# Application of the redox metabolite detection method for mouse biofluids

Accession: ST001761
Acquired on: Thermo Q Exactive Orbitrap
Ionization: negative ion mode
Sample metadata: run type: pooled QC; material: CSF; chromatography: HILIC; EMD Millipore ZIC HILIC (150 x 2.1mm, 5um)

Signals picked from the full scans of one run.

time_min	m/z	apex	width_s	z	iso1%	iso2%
14.28	129.021	1.1e5	65	-	-	-
14.28	94.980	9.5e4	9	-	-	-
14.28	261.154	9.3e4	54	-	-	-
14.28	241.221	7.9e4	56	-	-	-
14.28	223.033	7.9e4	39	-	-	-
14.28	253.221	7.4e4	53	1	21	-
14.28	264.165	7.3e4	54	-	-	-
14.28	239.063	7.0e4	41	-	-	-
14.28	328.883	6.8e4	65	-	-	-
14.28	185.156	6.2e4	279	-	-	-
14.28	96.979	6.1e4	23	-	-	-
14.28	249.153	6.1e4	54	-	-	-
14.28	115.081	4.9e4	6	-	-	-
14.28	182.965	4.3e4	279	-	-	-
14.28	200.175	4.0e4	167	-	-	-
14.28	188.958	3.9e4	22	-	-	-
14.28	227.075	3.1e4	12	-	-	-
14.28	93.020	2.9e4	11	-	-	-
14.28	294.185	2.8e4	6	-	-	-
14.28	112.042	2.5e4	101	-	-	-
14.28	168.014	2.5e4	71	-	-	-
14.28	346.883	2.3e4	6	-	-	-
14.28	241.148	2.2e4	17	-	-	-
14.28	223.138	2.2e4	9	-	-	-
14.30	306.991	1.2e5	3	-	-	-
14.30	232.929	7.1e4	14	-	-	-
14.30	257.986	5.6e4	3	-	-	-
14.30	334.899	4.7e4	107	-	-	-
14.30	185.085	3.2e4	35	-	-	-
14.30	298.919	3.0e4	8	-	-	-
14.30	400.873	2.7e4	18	-	-	-
14.30	416.954	2.6e4	6	-	-	-
14.30	157.054	2.4e4	18	-	-	-
14.30	416.848	2.3e4	9	-	-	-
14.33	76.971	1.5e5	11	-	-	-
14.33	312.177	2.9e4	5	-	-	-
14.33	94.985	2.7e4	9	-	-	-
14.33	128.941	2.6e4	41	-	-	-
14.33	167.040	2.3e4	6	-	-	-
14.35	116.930	4.4e4	85	-	-	-
14.35	96.011	2.5e4	15	-	-	-
14.35	262.157	2.3e4	20	-	-	-
14.38	171.141	2.5e5	48	-	-	-
14.38	129.093	1.3e5	53	-	-	-
14.38	87.046	1.2e5	26	-	-	-
14.38	140.981	1.1e5	39	-	-	-
14.38	206.952	1.0e5	78	-	-	-
14.38	80.966	9.9e4	23	-	-	-
14.38	235.956	4.1e4	11	-	-	-
14.40	265.152	8.8e4	54	-	-	-
14.40	198.956	7.4e4	164	-	-	-
14.40	244.909	5.2e4	24	-	-	-
14.40	256.893	3.8e4	21	-	-	-
14.40	116.081	3.3e4	221	-	-	-
14.40	312.904	2.7e4	8	-	-	-
14.43	127.041	2.5e4	8	-	-	-
14.45	184.969	5.2e4	211	-	-	-
14.45	257.984	2.7e4	8	-	-	-
14.45	113.001	2.2e4	29	-	-	-
14.48	115.078	2.9e5	6	-	-	-
14.48	110.026	1.1e5	32	-	-	-
14.48	288.890	2.5e4	14	-	-	-
14.48	381.974	2.4e4	21	-	-	-
14.48	158.979	2.2e4	44	-	-	-
14.50	163.063	5.5e4	317	-	-	-
14.50	93.020	3.0e4	15	-	-	-
14.53	117.021	1.2e5	23	-	-	-
14.53	185.121	3.3e4	69	-	-	-
14.53	196.938	2.4e4	23	-	-	-
14.55	100.987	1.9e5	11	-	-	-
14.55	76.971	1.6e5	20	-	-	-
14.55	101.061	1.3e5	38	-	-	-
14.55	311.174	1.1e5	54	-	-	-
14.55	100.041	3.4e4	198	-	-	-
14.55	172.145	3.1e4	66	-	-	-
14.55	83.015	2.3e4	8	-	-	-
14.58	95.981	1.0e5	51	-	-	-
14.58	262.912	1.0e5	54	-	-	-
14.58	105.020	9.4e4	51	-	-	-
14.58	74.994	5.4e4	78	-	-	-
14.58	269.253	3.3e4	54	-	-	-
14.60	86.000	2.8e5	11	-	-	-
14.60	146.967	1.8e5	54	-	-	-
14.60	213.983	6.0e4	29	-	-	-
14.60	257.984	3.2e4	3	-	-	-
14.60	286.925	2.2e4	20	-	-	-
14.63	165.042	2.4e5	26	-	-	-
14.63	168.083	1.1e5	77	-	-	-
14.63	394.855	3.4e4	18	-	-	-
14.66	121.030	2.5e5	11	-	-	-
14.68	410.964	2.2e5	23	-	-	-
14.68	293.180	1.1e5	51	-	-	-
14.71	93.020	2.7e4	6	-	-	-
14.73	128.998	1.2e5	14	-	-	-
14.73	196.986	1.0e5	90	-	-	-
14.76	100.986	1.9e5	24	-	-	-
14.76	94.994	1.5e5	21	-	-	-
14.76	140.979	1.1e5	32	-	-	-
14.76	84.010	8.8e4	60	-	-	-
14.76	254.922	6.0e4	42	-	-	-
14.76	122.034	3.5e4	17	-	-	-
14.76	296.887	2.4e4	6	-	-	-
14.76	199.136	2.3e4	21	-	-	-
14.78	250.951	8.9e4	54	-	-	-
14.78	135.031	2.4e5	24	-	-	-
14.78	122.969	1.2e5	74	-	-	-
14.78	166.042	3.2e4	89	-	-	-
14.81	138.021	9.2e4	48	-	-	-
14.81	94.980	6.6e4	6	-	-	-
14.81	154.961	5.4e4	53	-	-	-
14.83	128.036	1.6e5	26	-	-	-
14.83	147.031	1.1e5	30	-	-	-
14.83	256.237	8.0e4	228	-	-	-
14.83	294.905	5.7e4	126	-	-	-
14.83	411.967	4.1e4	17	-	-	-
14.83	183.114	3.0e4	18	-	-	-
14.86	98.026	5.4e4	327	-	-	-
14.86	194.084	2.4e4	29	-	-	-
14.88	121.030	2.6e5	15	1	5	-
14.88	157.089	8.1e4	69	-	-	-
14.88	96.978	6.1e4	15	-	-	-
14.88	161.047	2.9e4	146	-	-	-
14.91	89.025	2.1e5	24	-	-	-
14.91	115.041	1.0e5	51	-	-	-
14.91	298.914	3.0e4	12	-	-	-
14.93	86.000	2.3e5	12	-	-	-
14.93	76.970	1.7e5	8	-	-	-
14.93	80.966	1.0e5	30	-	-	-
14.93	166.055	7.1e4	39	-	-	-
14.96	204.915	6.6e4	196	-	-	-
14.96	320.897	4.1e4	18	-	-	-
14.96	258.922	4.0e4	85	-	-	-
14.98	306.986	7.3e4	5	-	-	-
14.98	426.938	7.4e4	3	-	-	-
14.98	275.014	5.7e4	3	-	-	-
14.98	161.010	4.6e4	225	-	-	-
14.98	364.992	3.5e4	3	-	-	-
14.98	257.982	3.5e4	3	-	-	-
14.98	416.948	3.5e4	3	-	-	-
15.01	228.933	1.7e5	157	-	-	-
15.01	227.203	1.5e5	228	-	-	-
15.01	94.993	1.4e5	18	-	-	-
15.01	339.202	9.5e4	180	1	29	-
15.03	89.025	2.1e5	8	-	-	-
15.03	188.941	1.5e5	90	-	-	-
15.03	87.046	1.3e5	41	-	-	-
15.03	128.998	1.2e5	9	-	-	-
15.03	96.978	6.6e4	21	-	-	-
15.03	172.972	6.6e4	93	-	-	-
15.03	199.002	3.9e4	137	-	-	-
15.05	246.931	7.1e4	159	-	-	-
15.06	115.077	3.1e5	11	-	-	-
15.06	151.042	1.1e5	63	-	-	-
15.06	239.061	7.4e4	126	-	-	-
15.06	143.073	6.9e4	200	-	-	-
15.08	146.967	1.3e5	9	-	-	-
15.08	395.970	1.3e5	4	-	-	-
15.08	279.234	3.4e4	59	-	-	-
15.08	214.002	2.5e4	68	-	-	-
15.08	257.982	2.3e4	5	-	-	-
15.11	107.051	2.4e4	87	-	-	-
15.13	220.180	2.1e5	37	-	-	-
15.13	199.172	2.3e5	74	-	-	-
15.13	140.967	6.4e4	89	-	-	-
15.13	88.041	3.2e4	68	-	-	-
15.13	111.046	2.5e4	124	-	-	-
15.13	153.093	2.5e4	89	-	-	-
15.13	83.014	2.3e4	27	-	-	-
15.13	238.890	2.2e4	8	-	-	-
15.16	101.061	1.2e5	17	-	-	-
15.16	262.909	9.9e4	159	-	-	-
15.16	117.056	2.7e4	103	-	-	-
15.18	93.019	2.8e4	20	-	-	-
15.18	344.854	2.3e4	8	-	-	-
15.21	135.030	2.4e5	15	1	4	-
15.21	89.025	2.3e5	8	-	-	-
15.21	173.083	2.5e4	17	-	-	-
15.23	156.944	1.8e5	17	-	-	-
15.23	128.036	1.5e5	20	-	-	-
15.23	105.020	9.4e4	26	-	-	-
15.23	241.218	7.1e4	228	-	-	-
15.23	214.000	2.4e4	9	-	-	-
15.26	90.972	1.8e5	9	-	-	-
15.26	93.035	1.0e5	81	-	-	-
15.26	261.151	9.1e4	228	-	-	-
15.26	283.266	8.6e4	225	-	-	-
15.26	136.041	4.7e4	113	-	-	-
15.28	162.961	1.3e5	65	-	-	-
15.28	95.980	1.1e5	17	-	-	-
15.33	311.170	1.2e5	184	-	-	-
15.36	121.030	2.7e5	17	-	-	-
15.38	156.944	1.8e5	14	-	-	-
15.38	129.093	1.3e5	33	-	-	-
15.38	80.966	1.0e5	32	-	-	-
15.38	93.019	3.0e4	11	-	-	-
15.38	165.998	2.2e4	47	-	-	-
15.40	396.963	4.2e4	5	-	-	-
15.40	306.987	3.5e4	13	-	-	-
15.43	255.230	2.5e4	5	-	-	-
15.46	250.146	3.6e4	42	-	-	-
